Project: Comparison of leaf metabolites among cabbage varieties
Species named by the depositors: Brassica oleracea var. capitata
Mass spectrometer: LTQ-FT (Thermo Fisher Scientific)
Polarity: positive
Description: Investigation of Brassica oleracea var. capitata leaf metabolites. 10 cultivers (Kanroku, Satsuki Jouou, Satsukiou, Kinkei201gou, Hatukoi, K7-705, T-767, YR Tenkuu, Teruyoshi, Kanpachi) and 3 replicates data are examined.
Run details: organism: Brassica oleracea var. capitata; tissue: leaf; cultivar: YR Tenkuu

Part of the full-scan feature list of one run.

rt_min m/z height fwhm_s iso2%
0.30 376.038 4.9e4 10 -
0.55 376.038 4.7e4 15 -
0.68 235.180 1.4e5 10 -
0.92 235.180 1.7e5 11 -
0.95 376.038 7.5e4 24 -
0.95 609.269 4.6e4 34 -
0.95 311.001 4.4e4 28 -
1.11 311.994 4.3e4 8 -
1.44 376.038 8.0e4 23 -
1.44 311.001 6.5e4 8 -
1.44 309.004 5.9e4 21 -
1.44 265.954 4.8e4 11 103
1.44 236.184 4.6e4 21 -
1.68 376.038 6.2e4 31 -
2.03 235.180 1.6e5 8 -
2.09 308.001 2.1e5 16 1
2.12 235.180 1.9e5 16 -
2.12 311.001 5.9e4 10 -
2.12 267.951 4.3e4 24 -
2.12 265.954 4.1e4 18 -
2.14 307.998 6.8e4 33 -
2.14 307.994 4.3e4 33 -
2.38 311.995 1.1e5 35 10
2.38 810.399 7.8e4 28 -
2.38 810.373 7.5e4 28 -
2.38 378.035 6.7e4 35 -
2.38 236.184 5.2e4 51 -
2.41 376.038 8.9e4 28 -
2.41 311.001 6.3e4 18 -
2.41 309.004 6.1e4 14 -
2.53 376.040 6.8e4 11 -
2.53 309.005 4.7e4 10 -
2.69 609.281 1.8e6 8 6
2.69 308.001 7.5e5 9 83
2.69 810.418 6.8e5 8 -
2.69 235.180 3.2e5 22 -
2.69 378.036 1.1e5 9 -
2.69 810.879 7.7e4 8 -
2.69 265.954 6.6e4 9 -
2.69 540.613 6.4e4 8 -
2.69 267.951 6.2e4 25 -
2.69 818.416 6.0e4 8 -
2.69 610.263 4.1e4 8 -
2.75 235.180 1.3e5 12 -
2.94 308.002 1.9e5 7 -
3.03 810.416 7.8e5 8 -
3.03 308.001 6.3e5 8 80
3.03 235.180 2.9e5 7 -
3.03 311.995 1.6e5 8 8
3.03 810.399 1.3e5 8 -
3.03 810.374 1.2e5 8 -
3.03 376.038 1.0e5 16 -
3.03 309.004 9.3e4 8 -
3.03 818.415 6.6e4 8 -
3.03 267.951 6.4e4 8 -
3.03 265.954 6.3e4 8 -
3.03 540.612 5.1e4 8 -
3.03 625.276 4.6e4 8 -
3.03 609.238 4.3e4 13 -
3.10 308.002 2.1e5 8 4
3.10 376.039 4.9e4 6 -
3.32 810.416 6.2e5 8 -
3.32 308.000 5.2e5 8 12
3.32 235.180 2.4e5 8 -
3.32 311.995 1.4e5 8 -
3.32 810.399 1.2e5 8 -
3.32 810.373 1.2e5 8 -
3.32 376.038 8.7e4 22 87
3.32 307.998 8.1e4 8 -
3.32 311.001 7.6e4 8 -
3.32 609.269 7.2e4 20 -
3.32 818.414 5.6e4 8 -
3.32 265.954 5.6e4 8 -
3.32 235.179 5.3e4 8 -
3.65 378.035 4.3e4 11 -
3.81 235.180 2.1e5 31 -
3.94 378.035 8.2e4 16 -
3.99 810.417 5.4e5 16 3
3.99 308.001 4.8e5 12 -
3.99 235.180 2.4e5 13 -
3.99 311.995 1.2e5 17 9
3.99 376.038 9.3e4 25 -
3.99 811.921 6.7e4 16 -
3.99 1361.266 4.4e4 14 -
4.01 311.001 6.3e4 23 35
4.07 376.039 7.0e4 7 100
4.07 311.001 5.6e4 19 -
4.07 309.005 5.2e4 7 -
4.16 235.180 1.4e5 18 -
4.48 235.180 1.8e5 17 -
4.48 376.038 6.5e4 20 -
4.48 311.001 4.4e4 11 30
4.70 235.180 1.6e5 7 -
4.70 376.038 5.6e4 11 14
4.70 309.004 4.4e4 7 -
4.85 810.416 4.4e5 11 -
4.85 308.000 4.0e5 16 82
4.85 235.180 1.9e5 8 -
4.85 810.399 9.6e4 9 -
4.85 311.995 9.1e4 16 10
4.85 810.373 8.3e4 9 -
4.85 307.998 5.8e4 9 -
4.88 376.038 7.3e4 36 -
4.93 235.180 1.5e5 46 -
5.09 308.001 2.7e5 11 -
5.09 235.181 1.6e5 8 -
5.09 378.035 5.0e4 13 -
5.23 308.001 2.2e5 8 -
5.56 376.038 5.3e4 33 -
5.75 378.035 4.5e4 38 -
5.78 311.995 5.3e4 15 13
5.81 311.001 4.9e4 18 -
5.84 810.416 4.0e5 19 -
5.84 308.001 3.6e5 32 -
5.84 235.180 2.0e5 13 -
5.92 609.269 4.6e4 16 -
6.13 235.181 9.8e5 7 -
6.13 378.037 9.5e5 7 -
6.13 376.042 5.6e5 12 -
6.13 609.300 1.5e5 12 -
6.13 235.179 1.3e5 7 -
6.20 623.196 4.4e4 6 -
6.28 325.117 2.2e5 11 -
6.28 325.119 8.1e4 8 -
6.30 427.095 6.7e4 7 -
6.30 380.031 5.6e4 16 -
6.30 1189.433 5.1e4 7 -
6.39 381.079 3.0e5 23 -
6.39 494.153 1.8e5 18 -
6.39 276.117 9.4e4 8 -
6.39 361.152 6.5e4 9 -
6.39 276.114 5.3e4 10 -
6.39 381.075 4.8e4 16 -
6.42 276.119 4.0e5 8 -
6.42 618.234 3.4e5 6 -
6.42 723.195 1.6e5 16 -
6.42 360.146 1.0e5 16 -
6.42 458.182 5.2e4 8 -
6.42 783.216 4.4e4 14 -
6.42 381.070 4.2e4 20 -
6.42 702.234 4.2e4 14 -
6.45 458.186 4.0e5 6 -
6.45 489.192 8.7e4 19 -
6.45 800.303 4.7e4 8 -
6.45 543.132 4.1e4 8 -
6.47 490.176 3.0e5 11 -
6.47 522.202 8.4e4 8 -
6.47 685.239 8.3e4 11 -
6.47 503.208 7.3e4 11 -
6.47 1386.497 6.1e4 7 -
6.47 1065.311 5.9e4 12 -
6.47 832.292 4.3e4 9 -
6.47 490.161 4.2e4 12 -
6.50 360.150 5.7e5 19 4
6.50 702.265 3.4e5 14 7
6.50 1044.382 1.5e5 12 -
6.50 360.141 8.4e4 16 -
6.50 380.032 6.6e4 12 -
6.53 504.192 3.1e5 9 -
6.53 606.187 5.5e4 14 -
6.57 264.071 3.1e5 14 -
6.57 264.069 6.0e4 13 -
6.57 264.066 4.9e4 13 -
6.60 623.214 1.1e5 9 -
6.60 377.041 4.4e4 8 -
6.71 235.180 1.4e5 25 -
6.71 381.079 9.9e4 9 -
6.76 810.415 1.2e5 23 -
6.76 242.087 9.0e4 16 -
6.81 263.016 7.3e4 16 -
6.81 325.113 4.5e4 12 -
6.84 1118.721 5.2e4 21 -
6.84 377.041 5.1e4 20 -
6.92 344.083 1.3e5 6 -
6.95 541.118 6.2e5 7 -
6.95 541.100 8.9e4 7 -
6.99 159.113 3.5e5 8 -
6.99 308.089 8.5e4 8 -
6.99 159.112 8.0e4 10 -
6.99 159.111 7.2e4 8 -
7.03 1495.741 4.6e4 29 -
7.06 377.041 4.7e4 9 -
7.25 235.181 1.1e5 8 -
7.43 379.038 4.2e4 27 -
7.78 379.038 4.3e4 18 -
7.81 235.180 1.6e5 37 -
7.81 378.026 4.1e4 268 -
7.84 380.032 8.5e4 362 -
7.84 266.232 4.7e4 76 -
7.87 376.029 4.5e4 197 -
7.95 235.180 1.5e5 113 -
8.46 377.041 5.1e4 94 -
8.71 210.061 7.1e4 44 -
8.71 409.019 4.1e4 10 -
8.88 210.061 5.4e4 10 -
8.94 409.019 4.1e4 25 -
9.33 540.611 4.4e4 17 -
9.99 308.091 8.0e5 6 -
9.99 308.088 2.2e5 8 -
9.99 308.085 1.6e5 8 -
10.25 409.019 9.2e4 16 -
10.25 437.972 8.4e4 14 -
10.25 438.980 6.0e4 16 -
10.27 210.061 1.8e5 14 -
10.27 402.087 9.1e4 12 -
10.75 332.134 5.1e4 14 -
10.78 235.180 1.4e5 75 -
10.83 377.041 5.8e4 209 -
10.86 259.092 1.3e5 12 -
10.89 171.076 6.3e4 16 -
10.92 376.029 4.6e4 153 -
11.19 307.083 4.5e4 16 -
12.05 609.256 7.7e4 605 -
12.05 380.300 4.5e4 13 -
12.07 173.128 4.1e5 17 -
12.07 173.127 9.2e4 11 -
12.10 173.128 4.5e5 10 -
12.10 173.126 9.4e4 10 -
12.10 132.102 6.7e4 9 -
12.13 1232.788 4.7e4 13 -
12.13 263.140 4.2e4 14 -
12.16 263.142 1.8e5 18 -
12.20 223.106 5.2e4 7 -
12.23 182.081 1.7e5 7 -
12.23 223.108 1.5e5 7 -
12.23 313.119 5.4e4 7 -
12.23 379.038 4.7e4 49 -
12.26 235.180 1.7e5 84 -
12.26 297.039 5.6e4 13 -
12.49 173.128 4.8e5 7 -
12.49 173.126 1.0e5 7 -
12.49 609.270 5.3e4 453 -
12.51 384.222 6.1e5 8 -
12.51 173.127 1.1e5 7 -
12.51 384.218 1.1e5 8 -
12.51 384.213 9.1e4 8 -
12.51 132.102 5.2e4 13 -
12.51 1233.791 4.1e4 13 -
12.54 173.128 5.1e5 18 -
12.57 173.128 3.7e5 10 -
12.64 235.180 1.6e5 17 -
12.70 380.032 8.0e4 44 -
12.77 253.128 8.7e4 5 -
12.79 270.154 2.1e5 10 -
12.79 505.248 8.4e4 8 -
12.79 270.153 5.2e4 10 -
12.79 377.041 4.9e4 56 -
12.93 342.140 7.6e4 7 -
13.11 469.353 5.6e4 84 -
13.11 540.612 4.8e4 121 -
13.53 508.148 4.5e4 16 -
13.58 235.180 1.9e5 91 -
13.73 325.139 5.1e5 10 -
13.73 325.137 1.0e5 10 -
13.87 328.160 4.3e4 6 -
13.91 508.148 4.5e4 8 -
14.11 379.038 4.4e4 94 -
14.17 328.088 4.3e4 14 -
14.20 489.160 5.1e4 10 -
14.35 469.353 4.7e4 23 -
14.35 236.184 4.6e4 30 -
14.47 506.186 2.0e5 10 -
14.47 412.196 9.6e4 9 -
14.65 207.113 7.1e5 8 -
14.65 166.086 5.3e5 8 -
14.65 207.110 1.3e5 10 -
14.65 166.084 9.5e4 8 -
14.65 166.085 7.8e4 10 -
14.65 810.899 4.1e4 43 -
14.68 795.220 7.3e4 7 -
14.71 207.113 5.0e5 7 -
14.71 166.086 3.7e5 11 -
14.71 630.141 1.3e5 10 -
14.71 166.087 5.9e4 10 -
14.71 385.105 4.5e4 11 -
14.71 482.088 4.3e4 13 -
14.74 207.113 2.6e5 5 -
14.74 659.913 5.1e4 8 -
14.80 471.103 3.8e5 10 15
14.80 471.089 4.9e4 10 -
14.84 465.062 4.4e4 8 -
14.87 482.089 2.2e5 12 10
14.87 385.106 1.6e5 13 -
15.03 442.207 1.1e5 8 -
15.03 536.197 1.0e5 10 -
15.07 346.094 5.6e4 6 -
15.10 236.184 4.4e4 32 -
15.13 220.118 5.8e4 7 -
15.16 354.077 4.2e4 9 -
15.22 354.078 9.3e4 6 -
15.39 503.186 4.9e4 9 -
15.42 236.184 4.6e4 34 -
15.42 346.095 4.4e4 7 -
15.45 472.217 8.8e4 8 -
15.59 469.353 4.2e4 135 -
15.65 811.417 8.3e4 303 -
15.76 236.184 4.8e4 36 -
16.19 810.397 4.4e4 138 -
16.40 378.031 6.3e4 607 -
16.40 236.184 5.1e4 25 -
16.53 810.916 1.6e5 600 -
16.61 378.035 3.6e5 624 -
16.61 355.102 6.9e4 9 -
16.65 236.184 4.4e4 22 -
16.74 377.041 7.1e4 229 -
16.78 235.180 2.4e5 153 -
16.81 266.232 4.2e4 88 -
16.93 1123.676 5.3e4 70 30
16.99 235.180 2.5e5 37 -
17.09 205.097 7.0e5 9 -
17.09 246.123 3.1e5 9 -
17.09 205.096 1.8e5 9 -
17.09 205.094 1.4e5 9 -
17.09 246.122 9.7e4 9 -
17.09 246.119 5.3e4 9 -
17.15 670.184 9.0e4 9 -
17.18 653.158 2.2e5 7 -
17.20 466.101 7.2e4 14 -
17.24 466.095 8.4e5 14 9
17.24 369.111 7.9e5 12 4
17.24 817.173 3.5e5 10 10
17.24 1101.695 2.1e5 14 23
17.24 449.068 1.6e5 10 -
17.24 369.108 1.5e5 12 -
17.24 914.156 1.4e5 10 -
17.24 369.102 1.3e5 12 27
17.24 834.199 9.7e4 10 -
17.24 817.156 6.7e4 9 -
17.24 817.130 5.9e4 9 -
17.24 544.014 4.2e4 14 -
17.27 483.121 1.8e5 14 11
17.27 931.183 1.2e5 10 -
17.27 466.088 6.9e4 14 -
17.27 1057.341 5.2e4 12 -
17.41 266.232 4.3e4 75 -
17.59 235.180 2.5e5 8 -
17.59 566.207 2.4e5 10 -
17.59 351.166 1.1e5 8 -
17.65 702.296 7.4e4 8 -
17.68 374.144 6.5e4 8 -
17.68 290.150 4.6e4 8 -
17.74 876.259 8.1e4 13 -
17.74 236.184 5.4e4 45 -
17.79 379.038 5.9e4 265 -
17.92 531.170 6.2e4 11 -
18.04 378.025 5.2e4 483 -
18.10 235.180 2.6e5 38 -
18.10 469.353 4.3e4 67 -
18.20 404.155 7.3e4 10 -
18.24 380.032 1.1e5 317 -
18.24 386.050 6.8e4 8 -
18.33 339.107 3.2e5 11 -
18.33 339.104 6.8e4 8 -
18.33 339.100 4.6e4 14 -
18.36 236.184 5.6e4 43 -
18.46 318.156 1.3e6 9 -
18.46 318.153 2.6e5 9 -
18.46 318.149 2.4e5 9 -
18.48 876.259 8.1e4 9 -
18.57 235.180 2.7e5 22 -
18.60 700.280 2.3e5 9 -
18.60 469.353 4.5e4 10 -
18.74 496.105 6.5e5 9 13
18.74 399.122 6.4e5 9 1
18.74 877.194 1.3e5 9 -
18.74 399.118 1.1e5 9 -
18.74 479.078 9.8e4 9 -
18.74 496.089 8.1e4 9 -
18.74 399.111 8.1e4 11 -
18.74 974.176 7.8e4 9 -
18.74 991.203 6.0e4 9 -
18.74 1087.352 5.0e4 9 -
18.77 513.131 1.1e5 9 -
18.77 399.127 5.2e4 11 -
18.88 470.104 2.1e5 8 -
18.94 457.127 1.7e5 9 -
18.97 613.126 2.2e5 7 -
18.97 387.128 9.0e4 11 -
18.97 469.353 4.2e4 24 -
19.06 332.171 1.1e5 6 -
19.10 633.202 2.2e5 9 -
19.10 874.297 1.1e5 9 -
19.10 266.232 5.0e4 34 -
19.14 235.180 2.7e5 36 -
19.17 904.308 1.0e5 8 -
19.20 663.212 1.5e5 10 -
19.20 379.038 6.3e4 48 -
19.24 236.184 6.0e4 50 -
19.24 432.280 4.1e4 9 -
19.35 404.155 3.0e5 12 -
19.35 310.165 1.3e5 8 -
19.35 556.085 5.1e4 10 -
19.35 404.151 5.1e4 10 -
19.38 556.105 5.7e5 10 6
19.38 790.276 1.1e5 10 -
19.38 225.076 6.7e4 7 -
19.41 266.232 4.8e4 77 -
19.44 236.184 4.9e4 8 -
19.59 236.184 6.5e4 24 -
19.59 469.353 4.8e4 38 -
